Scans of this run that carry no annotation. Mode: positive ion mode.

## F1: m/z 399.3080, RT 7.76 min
[108.061] 6.93; [111.116] 6.37; [117.957] 10.11; [135.115] 6.18; [137.962] 6.09; [149.127] 5.80; [217.129] 6.37; [233.125] 7.59; [242.151] 6.37; [268.926] 5.71; [271.923] 5.71; [281.142] 5.99; [301.112] 7.12; [319.191] 5.80; [337.990] 6.18; [343.219] 8.15; [353.958] 6.09; [399.308] 100.00

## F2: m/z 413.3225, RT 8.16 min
[107.086] 7.77; [109.103] 7.77; [126.889] 7.07; [130.081] 6.73; [135.078] 8.59; [140.067] 11.37; [165.013] 6.61; [181.094] 7.07; [186.138] 7.42; [189.004] 7.19; [196.984] 6.73; [197.124] 9.05; [213.088] 6.96; [253.120] 7.07; [284.199] 6.73; [327.209] 7.07; [345.819] 8.12; [413.320] 100.00

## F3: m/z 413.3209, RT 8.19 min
[91.056] 13.18; [114.088] 10.05; [132.091] 9.72; [133.100] 9.72; [135.122] 9.89; [150.070] 11.86; [161.140] 10.54; [175.153] 11.20; [196.068] 9.39; [225.086] 9.56; [240.182] 9.56; [242.277] 13.34; [288.110] 9.39; [295.136] 9.72; [301.137] 13.18; [328.224] 11.20; [394.973] 11.04; [413.322] 100.00

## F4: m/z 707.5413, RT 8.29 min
[81.072] 3.04; [136.126] 2.74; [294.278] 5.59; [305.243] 6.95; [327.219] 3.27; [351.252] 5.59; [361.272] 3.00; [365.264] 100.00; [366.267] 26.03; [367.270] 5.03; [369.242] 3.00; [403.214] 2.93; [407.255] 3.34; [497.283] 2.78; [563.504] 16.86; [564.506] 17.04; [565.511] 6.08; [566.521] 3.45

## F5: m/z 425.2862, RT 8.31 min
[89.043] 10.92; [113.075] 9.31; [123.113] 9.46; [127.113] 10.77; [128.117] 9.31; [133.064] 8.44; [151.109] 10.48; [177.137] 12.81; [185.011] 9.46; [235.187] 8.73; [281.198] 9.75; [303.236] 8.44; [324.339] 9.61; [327.232] 8.73; [331.086] 11.06; [349.302] 9.03; [355.249] 9.17; [425.284] 100.00

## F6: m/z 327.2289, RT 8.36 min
[83.086] 15.99; [91.054] 14.48; [95.084] 15.82; [96.093] 10.10; [97.105] 9.77; [99.048] 13.98; [131.088] 12.62; [157.063] 11.79; [157.109] 13.13; [166.877] 14.31; [187.140] 9.26; [194.149] 9.26; [201.051] 9.59; [212.025] 9.59; [234.888] 11.45; [239.080] 9.77; [256.271] 10.10; [327.230] 100.00

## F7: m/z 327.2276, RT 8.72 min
[77.043] 17.42; [94.073] 11.43; [97.101] 11.24; [109.103] 14.05; [111.051] 10.68; [111.082] 10.68; [112.124] 16.30; [148.090] 17.98; [150.140] 11.99; [189.024] 16.30; [194.191] 11.99; [233.908] 12.17; [247.251] 11.43; [267.246] 10.86; [295.147] 12.73; [325.145] 11.61; [325.217] 11.24; [327.229] 100.00

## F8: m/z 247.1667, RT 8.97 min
[106.066] 10.96; [107.062] 11.31; [110.073] 10.07; [121.088] 9.36; [123.906] 13.07; [123.937] 9.89; [124.087] 100.00; [125.071] 11.66; [144.078] 10.60; [148.087] 17.14; [148.112] 13.78; [154.075] 12.72; [161.097] 11.13; [165.110] 30.57; [189.177] 11.13; [203.164] 9.72; [232.085] 10.78; [238.101] 10.42

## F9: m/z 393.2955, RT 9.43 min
[111.053] 3.13; [120.968] 2.39; [121.029] 3.36; [127.075] 2.82; [137.109] 3.09; [148.865] 2.32; [149.024] 100.00; [150.027] 14.29; [151.030] 3.13; [173.008] 2.39; [187.153] 2.78; [189.004] 2.51; [190.046] 2.74; [200.172] 2.47; [233.124] 2.70; [235.235] 2.51; [391.319] 2.94; [393.294] 23.52

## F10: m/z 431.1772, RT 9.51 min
[95.086] 8.67; [119.082] 8.16; [122.068] 10.08; [161.130] 7.40; [173.013] 8.42; [203.057] 8.04; [209.152] 8.04; [219.064] 7.53; [224.079] 7.65; [253.969] 7.40; [267.116] 11.10; [359.834] 8.16; [384.219] 7.91; [413.451] 8.16; [415.146] 9.31; [416.153] 10.21; [429.307] 13.39; [431.177] 100.00

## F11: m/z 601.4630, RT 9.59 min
[101.066] 3.78; [111.118] 3.01; [119.949] 3.44; [123.113] 3.10; [159.105] 3.20; [185.130] 3.10; [190.905] 2.81; [202.089] 3.01; [267.097] 2.71; [305.199] 3.05; [342.931] 2.86; [371.254] 3.01; [378.312] 3.01; [393.958] 2.86; [400.905] 3.01; [402.148] 3.73; [433.369] 2.86; [601.463] 100.00

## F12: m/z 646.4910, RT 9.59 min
[116.998] 4.68; [123.126] 6.19; [168.040] 4.68; [180.914] 4.68; [190.903] 5.26; [193.073] 5.98; [238.224] 4.83; [243.040] 4.83; [243.105] 4.97; [251.123] 4.68; [284.833] 4.11; [323.120] 4.11; [341.166] 4.32; [344.220] 4.39; [389.419] 4.32; [546.462] 6.41; [549.483] 5.04; [646.491] 100.00

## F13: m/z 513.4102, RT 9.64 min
[99.099] 1.66; [120.080] 2.34; [121.110] 1.69; [151.990] 1.87; [170.998] 1.69; [177.047] 1.57; [181.958] 2.19; [190.902] 1.84; [233.070] 1.63; [274.077] 1.92; [284.820] 3.34; [285.834] 1.92; [322.370] 1.63; [349.261] 1.69; [350.030] 1.57; [446.144] 1.54; [508.983] 1.54; [513.411] 100.00

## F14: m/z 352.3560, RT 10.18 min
[85.098] 8.03; [102.090] 6.04; [125.075] 5.85; [142.123] 5.48; [170.153] 4.72; [207.136] 6.99; [226.220] 5.10; [230.051] 5.76; [234.082] 5.29; [272.156] 5.76; [283.222] 5.57; [287.233] 5.48; [295.181] 6.89; [329.179] 5.10; [336.133] 5.00; [348.367] 5.29; [350.116] 4.82; [352.357] 100.00

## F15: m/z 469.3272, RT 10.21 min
[80.951] 29.41; [129.077] 34.46; [154.053] 34.46; [162.995] 24.36; [165.136] 24.36; [184.883] 27.31; [197.099] 25.21; [224.871] 25.21; [247.079] 24.36; [251.044] 31.93; [269.040] 35.30; [270.009] 26.89; [272.284] 23.96; [284.823] 26.46; [302.071] 26.46; [308.294] 26.46; [403.352] 23.54; [469.330] 100.00

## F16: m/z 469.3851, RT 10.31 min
[103.092] 10.38; [112.038] 10.55; [119.082] 9.01; [140.067] 10.03; [178.009] 9.52; [184.886] 18.20; [213.031] 9.69; [217.924] 9.52; [223.128] 9.69; [262.046] 9.52; [302.251] 11.22; [305.053] 13.27; [338.732] 9.19; [345.235] 10.38; [440.849] 9.52; [466.527] 11.22; [467.519] 9.19; [469.382] 100.00

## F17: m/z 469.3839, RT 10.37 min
[153.085] 8.33; [162.904] 8.48; [168.034] 8.76; [171.006] 8.19; [200.105] 7.90; [202.892] 8.19; [219.093] 8.48; [301.181] 10.20; [321.118] 10.06; [325.360] 8.76; [330.255] 8.48; [351.173] 8.48; [373.233] 8.62; [377.245] 9.77; [382.040] 8.19; [392.413] 10.78; [425.210] 8.76; [469.386] 100.00

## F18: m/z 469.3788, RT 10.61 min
[80.945] 8.69; [90.980] 12.67; [168.035] 8.10; [215.005] 8.84; [240.080] 9.13; [246.058] 8.69; [282.079] 8.54; [287.172] 32.69; [301.064] 9.57; [315.194] 8.39; [331.209] 11.05; [342.121] 8.84; [349.811] 8.98; [384.172] 8.39; [433.220] 8.69; [466.430] 8.54; [467.352] 12.67; [469.384] 100.00

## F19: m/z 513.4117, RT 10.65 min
[80.949] 14.51; [115.105] 18.43; [190.897] 11.37; [204.040] 12.74; [218.070] 15.10; [232.051] 15.30; [256.261] 23.54; [259.117] 12.74; [310.104] 12.35; [341.213] 13.92; [353.236] 11.37; [363.160] 13.92; [369.160] 12.55; [406.805] 14.71; [426.799] 11.77; [469.367] 38.43; [470.377] 34.11; [513.410] 100.00

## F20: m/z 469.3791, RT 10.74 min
[104.968] 12.15; [105.004] 11.00; [140.071] 11.16; [151.014] 10.35; [163.122] 10.18; [172.047] 11.00; [184.887] 13.62; [197.118] 11.00; [219.061] 10.51; [226.041] 11.00; [243.006] 11.16; [284.903] 11.49; [285.165] 18.88; [287.171] 39.75; [329.183] 12.32; [343.222] 10.02; [467.541] 15.76; [469.383] 100.00

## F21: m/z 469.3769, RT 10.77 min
[104.969] 13.06; [158.014] 9.06; [158.081] 10.91; [183.945] 8.91; [185.138] 9.52; [211.079] 9.99; [215.034] 10.14; [230.018] 10.75; [230.169] 9.22; [238.110] 8.91; [287.173] 38.55; [288.178] 16.75; [363.213] 9.83; [387.311] 9.22; [415.296] 9.68; [421.220] 9.37; [467.289] 9.52; [469.381] 100.00

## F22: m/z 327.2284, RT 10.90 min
[90.976] 7.83; [101.070] 7.45; [115.961] 12.50; [126.969] 7.95; [148.097] 7.57; [169.057] 7.57; [199.899] 9.22; [210.881] 15.15; [212.013] 8.59; [234.909] 11.87; [235.891] 8.71; [243.883] 12.37; [245.876] 13.13; [285.286] 9.34; [325.163] 9.47; [325.221] 7.45; [325.324] 8.46; [327.227] 100.00

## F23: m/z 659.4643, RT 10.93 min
[90.991] 8.71; [162.995] 8.97; [175.127] 8.05; [184.982] 7.78; [226.125] 7.78; [238.150] 8.05; [250.059] 7.65; [253.054] 8.58; [266.911] 7.65; [315.183] 8.05; [319.091] 8.18; [320.218] 7.92; [373.231] 7.65; [420.312] 7.52; [491.289] 7.78; [627.110] 10.55; [657.438] 9.89; [659.461] 100.00

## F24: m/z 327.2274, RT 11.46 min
[115.966] 17.86; [131.085] 9.94; [133.063] 10.71; [135.994] 9.94; [158.964] 10.56; [192.872] 9.94; [210.882] 24.54; [215.890] 22.36; [220.868] 17.86; [233.898] 21.90; [234.927] 9.94; [235.893] 9.94; [238.877] 11.65; [240.882] 16.77; [247.882] 10.10; [261.889] 14.44; [324.045] 10.41; [327.228] 100.00

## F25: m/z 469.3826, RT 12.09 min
[101.074] 19.21; [145.100] 17.47; [158.999] 13.76; [161.015] 13.54; [167.034] 13.98; [176.027] 13.32; [181.949] 15.06; [185.076] 14.42; [213.035] 13.76; [239.000] 13.98; [239.036] 16.81; [247.003] 13.76; [301.114] 15.06; [304.233] 13.76; [306.171] 14.62; [337.130] 13.76; [467.535] 21.84; [469.381] 100.00

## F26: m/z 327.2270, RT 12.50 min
[90.979] 12.85; [115.964] 15.84; [116.967] 18.18; [117.961] 13.77; [118.966] 11.04; [131.005] 9.09; [158.959] 15.45; [215.887] 18.18; [222.862] 13.89; [227.024] 12.34; [228.904] 9.09; [230.857] 9.61; [232.866] 10.52; [240.872] 21.17; [261.923] 10.78; [263.889] 9.35; [325.208] 16.88; [327.227] 100.00

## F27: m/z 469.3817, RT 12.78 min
[167.071] 14.69; [177.041] 14.89; [186.050] 11.87; [210.019] 13.68; [215.963] 12.07; [221.011] 14.28; [224.101] 11.07; [231.009] 14.09; [249.049] 12.27; [258.885] 14.28; [267.072] 10.86; [279.289] 11.27; [315.195] 10.86; [356.255] 14.09; [357.178] 11.87; [384.103] 12.27; [423.250] 11.07; [469.382] 100.00

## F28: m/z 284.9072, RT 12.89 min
[115.961] 30.22; [116.974] 34.33; [118.968] 33.18; [192.872] 100.00; [194.860] 25.22; [202.864] 33.18; [210.881] 47.27; [212.879] 31.59; [215.888] 90.23; [217.887] 22.28; [220.868] 24.77; [220.878] 21.59; [222.863] 34.55; [228.893] 47.05; [230.869] 25.46; [232.862] 27.27; [233.896] 31.81; [283.197] 25.46

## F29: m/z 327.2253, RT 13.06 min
[115.961] 46.70; [174.855] 15.05; [188.866] 11.24; [192.873] 20.24; [194.863] 11.42; [197.868] 11.07; [203.066] 11.24; [212.237] 11.42; [215.889] 30.79; [222.863] 12.46; [223.188] 12.29; [228.892] 21.28; [230.876] 11.59; [233.896] 20.59; [235.890] 20.76; [238.873] 22.14; [325.205] 27.86; [327.226] 100.00

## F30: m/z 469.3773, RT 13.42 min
[118.979] 10.11; [132.856] 10.11; [137.096] 10.93; [146.908] 9.46; [157.032] 10.60; [158.963] 10.60; [162.997] 10.44; [184.983] 11.74; [195.168] 9.63; [216.062] 9.79; [217.028] 9.46; [244.984] 10.60; [265.171] 10.28; [331.231] 9.95; [335.208] 16.48; [466.443] 10.11; [466.528] 14.03; [469.379] 100.00

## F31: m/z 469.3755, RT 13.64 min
[78.066] 10.97; [131.000] 12.08; [157.010] 11.90; [157.982] 10.60; [158.958] 11.15; [162.997] 11.90; [164.007] 12.45; [168.043] 13.01; [170.991] 10.78; [184.882] 12.83; [227.094] 11.71; [245.034] 10.78; [311.120] 14.31; [315.189] 16.72; [334.971] 11.52; [347.139] 11.71; [467.523] 11.52; [469.379] 100.00

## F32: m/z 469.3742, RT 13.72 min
[146.915] 11.37; [148.994] 10.11; [175.101] 10.83; [191.024] 9.75; [198.983] 10.11; [253.902] 12.82; [301.206] 11.37; [302.144] 11.37; [315.186] 9.39; [335.142] 10.65; [346.240] 12.09; [355.261] 9.56; [390.957] 10.47; [403.188] 11.91; [466.552] 11.91; [467.525] 15.34; [467.821] 12.46; [469.378] 100.00

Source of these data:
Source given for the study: environmental samples
Acquired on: maXis
Preparation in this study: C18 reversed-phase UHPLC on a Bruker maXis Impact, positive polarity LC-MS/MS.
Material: bacterial isolate
Setting: cave
Study: Cave Bacteria Metabolic Profiling
MassIVE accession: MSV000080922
